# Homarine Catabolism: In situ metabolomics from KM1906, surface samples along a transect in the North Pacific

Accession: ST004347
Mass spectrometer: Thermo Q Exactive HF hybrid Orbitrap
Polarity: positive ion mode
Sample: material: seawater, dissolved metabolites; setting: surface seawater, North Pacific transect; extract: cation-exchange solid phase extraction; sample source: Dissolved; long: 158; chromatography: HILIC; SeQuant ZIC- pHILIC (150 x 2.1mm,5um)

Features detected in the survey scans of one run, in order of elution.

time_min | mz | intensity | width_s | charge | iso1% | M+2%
1.28 | 105.045 | 3.9e4 | 40 | - | - | -
1.28 | 113.071 | 1.6e4 | 39 | - | - | -
1.30 | 493.328 | 1.6e4 | 71 | - | - | -
1.31 | 185.154 | 1.6e4 | 30 | - | - | -
1.31 | 136.062 | 1.4e4 | 13 | - | - | -
1.33 | 156.102 | 1.5e4 | 12 | - | - | -
1.34 | 191.111 | 2.1e4 | 82 | - | - | -
1.34 | 312.041 | 2.0e4 | 27 | - | - | -
1.34 | 259.169 | 1.8e4 | 17 | - | - | -
1.34 | 533.280 | 1.6e4 | 41 | - | - | -
1.36 | 148.039 | 1.8e4 | 12 | - | - | -
1.36 | 208.935 | 1.5e4 | 37 | - | - | -
1.37 | 154.159 | 1.6e4 | 7 | - | - | -
1.39 | 262.238 | 1.7e4 | 14 | - | - | -
1.39 | 124.112 | 1.6e4 | 33 | - | - | -
1.39 | 60.058 | 1.6e4 | 7 | - | - | -
1.40 | 227.322 | 1.6e4 | 9 | - | - | -
1.42 | 554.177 | 6.1e4 | 8 | 1 | 43 | 29
1.42 | 628.195 | 4.6e4 | 7 | - | - | -
1.42 | 629.196 | 3.1e4 | 8 | - | - | -
1.42 | 391.074 | 3.0e4 | 8 | - | - | -
1.42 | 702.215 | 2.8e4 | 7 | - | - | -
1.42 | 703.215 | 2.4e4 | 6 | - | - | -
1.42 | 776.232 | 2.3e4 | 5 | - | - | -
1.42 | 777.233 | 2.1e4 | 5 | - | - | -
1.42 | 383.114 | 1.5e4 | 11 | - | - | -
1.44 | 335.011 | 7.6e4 | 6 | - | - | -
1.44 | 708.512 | 5.0e4 | 11 | 1 | 51 | -
1.44 | 680.481 | 3.0e4 | 19 | 1 | 54 | -
1.44 | 371.102 | 2.5e4 | 6 | - | - | -
1.44 | 389.254 | 1.7e4 | 7 | - | - | -
1.44 | 610.184 | 1.6e4 | 8 | - | - | -
1.44 | 318.300 | 1.5e4 | 14 | - | - | -
1.45 | 647.459 | 7.4e4 | 6 | 1 | 50 | -
1.45 | 480.158 | 3.7e4 | 7 | - | - | -
1.45 | 440.410 | 2.5e4 | 8 | - | - | -
1.45 | 463.131 | 2.2e4 | 7 | - | - | -
1.45 | 406.139 | 1.7e4 | 6 | - | - | -
1.47 | 223.064 | 3.7e4 | 10 | - | - | -
1.47 | 389.112 | 3.4e4 | 9 | - | - | -
1.47 | 468.442 | 3.3e4 | 7 | - | - | -
1.47 | 351.244 | 2.6e4 | 5 | 3 | 72 | -
1.47 | 481.159 | 1.9e4 | 6 | - | - | -
1.47 | 401.887 | 1.8e4 | 24 | - | - | -
1.48 | 297.083 | 2.3e4 | 11 | - | - | -
1.50 | 141.113 | 6.6e4 | 9 | - | - | -
1.50 | 126.075 | 2.1e4 | 29 | - | - | -
1.50 | 288.253 | 1.5e4 | 44 | - | - | -
1.52 | 256.166 | 2.1e4 | 49 | - | - | -
1.52 | 133.064 | 1.9e4 | 17 | - | - | -
1.53 | 158.097 | 1.7e4 | 46 | - | - | -
1.53 | 246.243 | 1.7e4 | 55 | - | - | -
1.55 | 281.139 | 6.1e4 | 9 | - | - | -
1.55 | 527.312 | 2.3e4 | 8 | - | - | -
1.55 | 497.970 | 1.6e4 | 17 | - | - | -
1.55 | 330.264 | 1.5e4 | 7 | - | - | -
1.55 | 275.278 | 1.5e4 | 42 | - | - | -
1.56 | 384.146 | 1.8e4 | 7 | - | - | -
1.58 | 227.103 | 3.3e4 | 7 | - | - | -
1.58 | 222.170 | 3.0e4 | 9 | - | - | -
1.58 | 189.149 | 2.2e4 | 15 | - | - | -
1.58 | 280.175 | 2.1e4 | 8 | - | - | -
1.58 | 308.134 | 1.9e4 | 7 | - | - | -
1.58 | 359.205 | 1.8e4 | 8 | - | - | -
1.59 | 328.223 | 3.7e4 | 11 | - | - | -
1.59 | 205.144 | 3.0e4 | 11 | - | - | -
1.59 | 228.150 | 2.9e4 | 8 | - | - | -
1.59 | 183.169 | 2.0e4 | 41 | - | - | -
1.61 | 360.238 | 4.5e4 | 14 | - | - | -
1.61 | 107.061 | 4.3e4 | 19 | - | - | -
1.61 | 250.165 | 3.6e4 | 6 | - | - | -
1.61 | 244.154 | 3.3e4 | 17 | - | - | -
1.61 | 123.055 | 3.3e4 | 17 | - | - | -
1.61 | 213.149 | 3.1e4 | 29 | - | - | -
1.61 | 258.207 | 2.6e4 | 7 | - | - | -
1.61 | 283.165 | 1.8e4 | 7 | - | - | -
1.61 | 153.077 | 1.6e4 | 8 | - | - | -
1.62 | 96.056 | 5.6e4 | 15 | - | - | -
1.62 | 216.095 | 5.6e4 | 16 | - | - | -
1.62 | 171.138 | 5.1e4 | 8 | - | - | -
1.62 | 287.179 | 5.1e4 | 9 | - | - | -
1.62 | 120.056 | 4.9e4 | 7 | - | - | -
1.62 | 195.138 | 4.6e4 | 17 | - | - | -
1.62 | 87.045 | 4.6e4 | 19 | - | - | -
1.62 | 335.978 | 4.3e4 | 21 | - | - | -
1.62 | 69.045 | 4.2e4 | 22 | - | - | -
1.62 | 144.081 | 3.5e4 | 8 | - | - | -
1.62 | 106.066 | 3.4e4 | 13 | - | - | -
1.62 | 71.050 | 2.8e4 | 8 | - | - | -
1.62 | 250.051 | 2.7e4 | 17 | - | - | -
1.62 | 142.004 | 2.5e4 | 15 | - | - | -
1.62 | 258.054 | 2.0e4 | 7 | - | - | -
1.62 | 227.201 | 1.5e4 | 6 | - | - | -
1.64 | 155.047 | 4.1e4 | 6 | - | - | -
1.64 | 153.127 | 3.4e4 | 23 | - | - | -
1.64 | 280.212 | 2.7e4 | 5 | - | - | -
1.64 | 120.081 | 2.7e4 | 12 | - | - | -
1.64 | 192.123 | 2.7e4 | 8 | - | - | -
1.64 | 256.191 | 2.0e4 | 11 | - | - | -
1.64 | 246.134 | 1.8e4 | 7 | - | - | -
